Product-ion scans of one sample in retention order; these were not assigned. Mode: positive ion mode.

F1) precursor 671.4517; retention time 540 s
Ion m/z      INTENSITY
149.070      4
173.108      4
262.237      12
264.253      6
276.253      6
289.162      4
341.203      4
350.293      5
355.179      7
369.197      15
387.205      3
429.224      6
500.477      8
501.484      4
518.489      7
528.512      9
529.523      3
530.498      9
546.518      11
547.529      5
548.501      8
548.536      9
549.502      4
549.541      4
561.488      4
611.432      6
653.438      12
654.449      6
668.458      4
668.497      4
668.545      4
668.595      7
669.460      11
669.524      4
669.582      5
671.452      100

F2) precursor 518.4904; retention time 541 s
Ion m/z      INTENSITY
81.036       5
83.017       3
95.054       6
96.049       2
105.038      4
107.053      5
109.073      4
111.088      3
119.057      4
120.057      3
123.084      2
127.048      3
133.076      3
147.092      5
156.150      3
175.125      2
184.050      2
256.246      8
262.238      22
263.242      5
280.250      52
281.256      5
309.202      2
332.282      3
334.304      7
500.478      100
501.483      28
502.488      7
515.349      3
515.437      3
516.359      3
516.436      4
516.480      2
518.490      40

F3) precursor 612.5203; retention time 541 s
Ion m/z      INTENSITY
81.035       1
83.052       1
84.995       19
95.054       2
97.069       3
109.071      1
111.051      1
111.087      1
121.071      1
123.089      1
135.089      1
144.076      4
145.077      1
153.138      1
165.140      1
177.068      1
177.141      7
178.144      1
195.153      6
196.157      1
239.220      4
257.232      3
275.245      1
295.177      1
297.194      26
298.197      5
331.180      1
355.178      28
356.181      8
356.270      2
357.187      1
357.272      1
609.409      2
610.416      2
610.505      7
612.519      100

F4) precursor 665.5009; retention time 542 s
Ion m/z      INTENSITY
101.940      4
129.975      16
147.988      88
175.088      2
280.248      3
282.267      3
300.275      7
327.218      3
355.177      5
500.477      3
518.489      2
538.518      17
539.519      6
540.472      96
541.475      36
542.481      7
558.484      100
559.488      41
560.490      6
622.027      2
662.451      3
663.446      3
665.500      94

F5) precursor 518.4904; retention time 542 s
Ion m/z      INTENSITY
79.019       7
81.036       5
83.052       4
91.022       5
94.032       5
95.055       8
97.033       4
97.071       5
105.040      4
109.034      3
119.055      7
121.074      6
122.076      3
123.091      4
133.073      9
137.104      3
147.093      3
148.094      3
161.110      3
223.081      3
245.209      3
256.249      6
262.238      34
263.238      4
280.249      41
281.253      6
311.140      2
334.298      4
335.301      5
500.477      100
501.481      38
502.490      8
504.245      4
515.362      3
516.450      3
518.491      50

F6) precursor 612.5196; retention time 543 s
Ion m/z      INTENSITY
83.051       1
84.995       19
95.054       1
97.069       2
107.055      1
109.071      2
111.086      1
119.057      1
121.074      2
123.088      1
135.091      1
144.076      4
151.122      1
153.140      1
159.092      1
177.068      1
177.142      7
178.145      1
195.153      8
196.157      1
239.221      4
257.232      5
275.244      1
295.158      1
297.193      24
298.197      6
313.170      1
331.181      1
355.178      36
356.181      11
356.271      2
357.188      2
609.417      2
610.415      1
610.503      5
612.519      100

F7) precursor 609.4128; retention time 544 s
Ion m/z      INTENSITY
83.052       4
84.995       39
85.068       2
95.053       6
97.069       4
109.071      4
111.049      2
111.087      2
123.091      3
135.089      4
144.076      10
171.042      3
171.094      2
177.069      2
177.141      18
195.153      24
199.130      2
213.168      2
239.220      12
257.233      11
267.146      3
276.143      3
295.176      3
297.193      71
298.196      7
322.153      11
331.181      2
353.163      2
355.178      100
356.182      23
356.270      4
357.186      4
606.435      8
607.425      4
607.535      2
609.409      13

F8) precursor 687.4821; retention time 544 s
Ion m/z      INTENSITY
109.071      1
159.093      1
161.111      1
169.973      4
175.087      1
177.070      1
218.132      1
262.237      1
313.167      1
355.175      1
368.248      6
369.196      1
369.250      2
370.202      1
370.263      1
371.211      11
372.211      3
401.221      1
431.234      11
432.246      17
433.253      4
434.251      1
500.482      1
518.485      1
566.546      1
625.443      3
626.452      1
627.458      15
628.466      5
629.471      1
667.466      1
684.451      3
684.550      1
684.604      1
685.466      6
687.483      100

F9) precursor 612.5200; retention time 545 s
Ion m/z      INTENSITY
81.036       1
83.051       1
84.995       21
85.067       1
93.037       1
95.053       2
97.069       3
109.071      1
111.051      1
111.087      1
121.072      2
123.088      1
125.069      1
135.090      2
144.076      6
149.108      1
153.139      1
171.043      2
177.141      5
195.153      8
196.158      1
239.220      5
257.232      4
267.145      1
275.244      1
297.194      26
298.197      6
299.201      1
355.178      3
356.183      1
356.271      2
359.214      1
609.413      1
610.418      1
610.504      4
612.519      100

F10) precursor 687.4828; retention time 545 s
Ion m/z      INTENSITY
137.069      1
151.958      1
169.972      5
175.091      1
184.052      1
297.169      1
339.181      1
355.173      2
357.192      2
368.247      8
369.194      3
369.252      2
370.197      1
370.257      1
371.210      9
372.214      2
375.111      1
385.195      1
403.190      1
431.236      10
432.247      33
433.254      5
434.251      2
500.479      1
518.483      1
625.443      4
626.445      2
627.458      11
628.466      4
629.476      2
630.492      1
684.452      4
684.559      1
684.606      3
685.468      9
687.483      100

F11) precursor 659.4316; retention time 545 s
Ion m/z      INTENSITY
84.995       5
149.070      4
187.088      5
262.238      13
264.251      5
269.136      4
300.277      7
325.201      16
327.215      7
331.183      4
339.181      3
341.199      9
343.214      6
353.166      12
355.179      100
356.181      24
357.190      7
368.253      5
371.171      5
465.325      3
516.477      10
517.482      6
518.491      7
534.484      20
535.490      6
538.517      17
558.487      5
569.382      4
599.434      9
600.448      4
627.426      3
639.425      9
656.454      8
656.555      15
657.434      38
657.549      7

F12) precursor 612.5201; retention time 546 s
Ion m/z      INTENSITY
83.051       1
84.995       19
85.067       1
85.999       1
95.054       2
97.069       2
107.054      1
109.071      1
111.050      1
111.087      1
121.072      1
123.088      1
125.068      1
135.091      1
137.105      1
144.076      4
151.125      1
153.139      1
171.042      1
177.142      7
178.143      1
195.154      7
196.157      1
239.220      4
257.232      4
258.235      1
267.145      1
275.245      1
297.193      25
298.197      5
355.177      2
356.269      3
359.215      1
610.423      1
610.505      4
612.519      100

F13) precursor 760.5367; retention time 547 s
Ion m/z      INTENSITY
184.051      7
346.261      1
349.189      4
350.193      1
480.293      1
507.164      1
580.467      1
598.480      2
599.484      1
757.578      4
758.500      1
758.578      3
760.536      100

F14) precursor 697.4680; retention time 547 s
Ion m/z      INTENSITY
95.055       3
97.068       3
104.077      5
119.057      5
165.055      3
185.110      4
203.090      4
231.119      3
294.192      3
301.207      4
315.189      6
339.189      4
341.196      4
355.059      9
359.021      3
369.196      20
370.193      3
371.092      3
382.226      5
385.220      3
387.214      4
429.216      9
442.255      3
443.199      4
634.451      6
637.448      6
638.470      3
639.480      4
694.503      9
694.534      9
694.586      4
695.397      4
695.477      11
695.543      3
695.608      3
697.466      100

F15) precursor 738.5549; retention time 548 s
Ion m/z      INTENSITY
95.053       9
109.071      12
123.089      6
131.058      5
145.076      5
159.093      7
165.141      5
184.052      5
215.159      6
231.193      7
243.194      36
244.197      6
258.206      6
260.222      100
261.226      20
263.221      7
278.234      25
279.236      5
280.249      61
281.253      13
362.294      6
376.313      34
377.315      9
394.324      17
395.327      5
494.467      12
510.463      15
511.470      8
522.464      26
523.467      11
540.475      32
541.478      15
542.488      6
558.486      42
559.490      18
720.545      9

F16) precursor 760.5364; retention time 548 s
Ion m/z      INTENSITY
184.052      6
346.260      2
349.187      3
480.293      1
598.478      2
599.486      1
757.513      1
757.576      3
758.579      2
760.537      100

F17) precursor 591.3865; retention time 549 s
Ion m/z      INTENSITY
95.051       2
107.055      2
131.058      3
133.074      3
159.094      4
167.050      3
187.094      2
193.028      4
195.043      2
211.043      4
213.055      12
229.052      3
287.143      2
295.154      2
315.181      2
337.163      2
339.181      2
340.175      2
341.190      2
367.125      3
369.142      3
421.250      3
423.191      2
479.256      18
480.265      4
481.272      7
482.273      2
531.364      3
533.383      6
535.318      3
587.545      2
588.430      2
588.553      16
589.444      10
589.553      3
591.387      100

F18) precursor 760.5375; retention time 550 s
Ion m/z      INTENSITY
97.069       1
147.989      1
149.107      1
150.110      1
161.108      2
184.052      45
185.056      2
201.107      1
203.159      1
212.905      1
213.912      1
255.198      1
293.164      1
339.276      1
347.169      1
349.190      19
350.193      4
361.272      1
371.240      1
375.210      1
507.164      2
520.505      1
575.434      1
598.482      2
599.482      1
639.527      1
655.426      1
696.505      1
701.456      2
711.405      1
729.403      2
742.550      2
757.580      21
758.493      5
758.581      15
760.538      100

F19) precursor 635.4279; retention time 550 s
Ion m/z      INTENSITY
177.068      3
213.144      2
355.178      100
356.181      22
357.188      3
575.427      9
576.428      2
633.419      4
633.465      4
635.430      11

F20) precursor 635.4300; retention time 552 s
Ion m/z      INTENSITY
84.995       12
109.071      10
133.074      13
135.053      11
135.089      9
145.073      12
147.055      10
149.069      12
157.077      16
163.051      14
173.109      12
185.109      12
189.070      8
199.091      12
203.160      12
297.185      9
315.184      20
319.183      9
327.217      8
329.194      9
331.180      21
337.164      9
353.161      10
355.179      100
356.185      17
371.169      10
491.403      20
575.423      51
576.430      28
607.405      9
632.408      10
632.486      12
633.150      20
633.424      34
633.462      34
635.427      42

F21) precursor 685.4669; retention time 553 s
Ion m/z      INTENSITY
85.032       1
169.974      1
171.094      1
177.069      1
187.092      1
189.108      1
197.076      1
213.109      1
231.123      1
241.142      1
251.076      1
279.161      1
297.171      1
329.200      2
343.177      1
368.248      1
369.195      17
369.245      1
370.198      5
371.200      1
387.207      3
388.211      1
429.218      9
430.224      2
432.248      1
625.446      5
626.444      2
627.456      1
682.603      2
683.449      1
683.511      1
683.603      1
685.467      100

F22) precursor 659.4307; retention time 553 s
Ion m/z      INTENSITY
105.040      4
119.056      3
145.076      4
149.072      3
169.079      4
177.068      3
187.091      3
195.096      4
213.108      6
262.235      8
264.252      6
279.159      6
280.250      4
297.173      9
311.187      3
327.217      3
329.200      7
355.177      100
356.182      25
357.187      4
432.248      12
500.476      11
501.483      4
516.475      5
518.489      16
519.499      4
534.490      6
536.495      5
538.520      8
641.438      16
642.448      6
656.461      5
656.547      12
657.459      11
657.550      5
659.437      26

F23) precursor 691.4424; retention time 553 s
Ion m/z      INTENSITY
159.091      1
169.971      3
171.093      1
177.065      1
184.054      2
189.068      3
205.068      7
223.075      3
233.065      3
239.129      2
251.076      27
252.079      5
269.088      6
317.159      2
325.154      3
368.251      2
369.193      1
407.159      2
430.219      1
432.245      7
433.252      3
434.255      2
494.493      2
519.292      6
566.550      2
576.360      2
579.316      7
580.329      2
631.421      13
632.418      7
633.439      2
657.413      2
687.474      3
688.479      59
689.482      21
691.441      100

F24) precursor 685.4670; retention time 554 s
Ion m/z      INTENSITY
137.071      1
187.091      1
213.108      1
231.120      1
279.161      1
297.173      1
329.201      2
343.176      1
369.195      20
370.199      5
371.203      1
387.207      3
388.212      1
429.219      10
430.222      2
625.444      6
626.448      3
627.448      1
685.467      100

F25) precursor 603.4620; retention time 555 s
Ion m/z      INTENSITY
131.057      17
137.070      12
169.078      39
171.094      27
173.075      13
185.076      21
185.112      18
187.091      22
195.096      62
197.076      86
198.080      15
205.102      12
213.108      99
214.113      14
215.089      12
223.093      18
229.104      16
231.119      20
237.146      24
245.138      17
251.163      15
253.143      35
255.158      22
261.148      17
269.176      18
271.156      14
279.160      80
280.165      26
297.172      86
298.174      20
311.189      42
315.183      18
329.201      100
330.204      19
347.213      25
601.443      19

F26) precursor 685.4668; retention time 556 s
Ion m/z      INTENSITY
137.070      1
187.091      1
195.097      1
213.109      1
231.120      1
297.174      1
303.185      1
315.186      1
329.199      1
343.177      1
369.195      21
370.198      4
371.207      1
387.207      3
388.208      1
429.218      9
430.223      2
431.230      1
432.245      1
625.444      6
626.446      3
627.456      1
628.458      1
682.602      1
685.467      100

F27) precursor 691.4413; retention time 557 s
Ion m/z      INTENSITY
159.059      2
177.068      3
187.053      3
205.067      9
223.079      3
233.064      10
251.075      25
252.080      5
269.088      24
270.089      5
307.143      3
308.137      2
325.153      4
355.176      2
368.249      2
370.201      2
371.205      3
372.211      2
432.249      3
516.328      2
519.292      7
520.292      2
571.394      3
572.398      3
576.352      2
579.313      4
624.496      2
628.456      7
629.461      2
631.419      17
632.429      7
633.446      2
687.478      2
688.480      58
689.485      23
691.441      100

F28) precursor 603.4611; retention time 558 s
Ion m/z      INTENSITY
151.052      10
161.035      8
169.078      15
171.095      10
179.049      15
185.077      9
185.110      8
189.033      9
195.095      12
197.075      28
201.107      6
207.046      27
213.108      30
225.058      100
226.060      12
231.121      10
237.146      7
253.142      10
279.161      25
280.164      9
297.172      25
298.177      8
311.189      11
315.183      12
321.120      6
329.199      19
330.203      6
347.210      10
381.142      10
433.251      22
434.252      11
493.273      75
494.275      18
545.380      45
546.383      12
601.451      32

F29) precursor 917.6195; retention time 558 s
Ion m/z      INTENSITY
149.035      5
163.088      5
219.156      10
259.154      7
267.108      4
305.966      14
415.169      100
416.172      28
417.172      5
471.233      91
472.236      26
473.238      4
527.297      98
528.300      35
529.305      7
563.226      23
564.229      8
581.237      34
582.241      12
583.362      10
584.365      3
619.292      20
620.296      7
625.224      8
637.300      23
638.302      7
639.425      5
675.351      20
676.357      10
693.366      12
694.369      6
731.417      20
732.426      10
749.425      3
774.552      3
787.481      3

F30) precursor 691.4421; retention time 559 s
Ion m/z      INTENSITY
163.051      3
169.974      3
187.053      3
205.065      7
223.076      4
233.062      7
251.075      37
252.077      3
269.087      13
270.093      2
290.122      2
305.165      3
308.140      11
325.155      3
355.180      5
355.213      3
356.183      3
368.245      3
416.253      5
432.247      6
489.352      4
516.326      5
517.329      4
519.288      4
571.402      2
576.349      5
628.456      15
629.456      7
631.416      13
632.435      4
633.449      3
659.426      5
687.484      4
688.478      100
689.482      52
691.442      72

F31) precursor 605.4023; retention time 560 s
Ion m/z      INTENSITY
131.058      1
133.037      1
161.036      5
163.050      1
179.048      3
189.032      2
197.062      2
207.046      9
208.047      1
225.058      35
226.061      4
281.126      2
299.135      1
321.123      3
377.187      1
381.145      1
432.242      1
433.250      9
434.256      3
489.314      3
490.315      2
493.273      9
494.275      3
495.285      1
545.380      20
546.381      7
547.388      2
602.442      5
603.444      4
605.402      100

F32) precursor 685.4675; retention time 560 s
Ion m/z      INTENSITY
93.036       1
189.105      1
234.131      1
244.116      1
262.129      1
290.126      2
308.136      3
309.143      1
329.198      1
368.247      3
369.193      12
370.196      3
371.176      1
371.210      3
387.208      1
429.219      22
430.221      6
432.250      4
433.252      1
516.329      2
519.361      1
572.391      1
574.338      1
576.351      2
601.405      1
625.443      3
626.449      2
627.458      2
628.452      5
629.464      1
667.455      2
668.465      1
682.603      2
683.498      2
683.603      2
685.466      100

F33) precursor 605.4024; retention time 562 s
Ion m/z      INTENSITY
133.038      2
151.051      1
161.035      4
179.049      4
180.051      1
189.033      3
197.064      1
207.045      9
208.049      2
225.058      38
226.062      5
227.066      1
243.068      1
281.124      2
299.137      2
321.118      2
329.199      1
339.182      1
378.184      2
381.147      1
433.250      12
434.252      3
489.316      2
490.312      5
491.314      2
493.275      11
494.278      3
495.279      1
545.380      23
546.382      7
547.388      2
602.439      23
603.440      14
605.402      100

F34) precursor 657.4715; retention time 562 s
Ion m/z      INTENSITY
276.255      3
301.205      4
323.188      10
324.191      3
327.217      3
334.298      3
339.187      2
341.199      86
342.202      19
343.206      3
500.477      3
514.495      7
515.500      3
518.491      3
532.507      8
533.513      4
534.508      2
595.435      3
597.449      100
598.451      49
599.456      9
654.448      2
654.568      3
655.453      10
657.470      25

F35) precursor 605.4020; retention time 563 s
Ion m/z      INTENSITY
95.053       2
133.072      2
151.049      1
161.036      3
161.108      1
173.110      2
179.049      6
189.033      2
197.062      2
207.046      11
208.049      1
225.058      41
226.060      7
227.073      1
243.069      2
281.126      4
282.126      2
321.118      4
322.120      1
339.182      1
381.147      2
433.251      9
434.252      2
489.322      1
490.312      12
491.315      4
493.274      11
494.276      4
545.379      16
546.383      8
547.391      2
602.440      54
603.442      31
605.402      100

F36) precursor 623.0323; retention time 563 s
Ion m/z      INTENSITY
289.931      5
331.943      8
351.952      7
393.962      19
413.970      11
415.965      10
455.983      15
457.977      4
475.988      15
477.985      30
540.004      83
541.006      11
558.015      27
623.032      100

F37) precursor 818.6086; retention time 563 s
Ion m/z      INTENSITY
85.067       4
86.064       5
104.076      2
128.116      2
146.957      28
155.155      2
184.052      31
185.054      2
429.263      2
613.558      12
614.557      7
633.521      5
635.539      31
636.540      14
637.546      3
757.513      10
758.519      4
759.533      100
760.538      43
761.543      11
762.544      4
798.597      3
815.578      7
816.597      18
818.608      71

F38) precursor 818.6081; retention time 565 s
Ion m/z      INTENSITY
71.049       3
85.068       3
86.063       8
97.070       2
99.086       3
127.121      2
146.956      30
184.052      33
185.056      3
275.225      3
292.249      2
341.196      4
508.204      2
613.554      16
614.557      8
615.565      3
633.518      4
635.538      31
636.540      16
637.540      4
687.481      3
757.519      13
758.520      5
759.533      100
760.537      61
761.540      13
762.546      3
798.593      3
799.592      3
815.572      7
816.596      18
816.713      2
818.609      66

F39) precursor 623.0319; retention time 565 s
Ion m/z      INTENSITY
289.928      4
331.944      7
351.952      6
393.963      17
413.971      11
415.964      10
455.981      14
457.979      5
475.990      16
477.985      29
540.003      78
541.006      7
558.013      28
621.463      4
623.031      100

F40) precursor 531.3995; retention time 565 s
Ion m/z      INTENSITY
93.036       2
105.040      2
133.074      3
147.092      4
171.090      3
181.027      2
197.115      2
205.068      3
253.028      6
276.256      2
309.082      3
365.157      11
471.417      2
513.357      3
528.401      3
528.501      3
529.226      3
529.344      3
529.426      7
529.485      3
531.398      100

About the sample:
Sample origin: Sarcophyton trocheliophorum
Instrument: maXis
Material: soft coral crude extract
Method: C18 reverse phase, ESI positive, maXis
Setting: Short Drop-Off
Extract: dichloromethane-methanol (1:1)
Latitude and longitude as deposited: 7.27 N, 134.53 E
Dataset: Sarcophyton coral samples from Palau
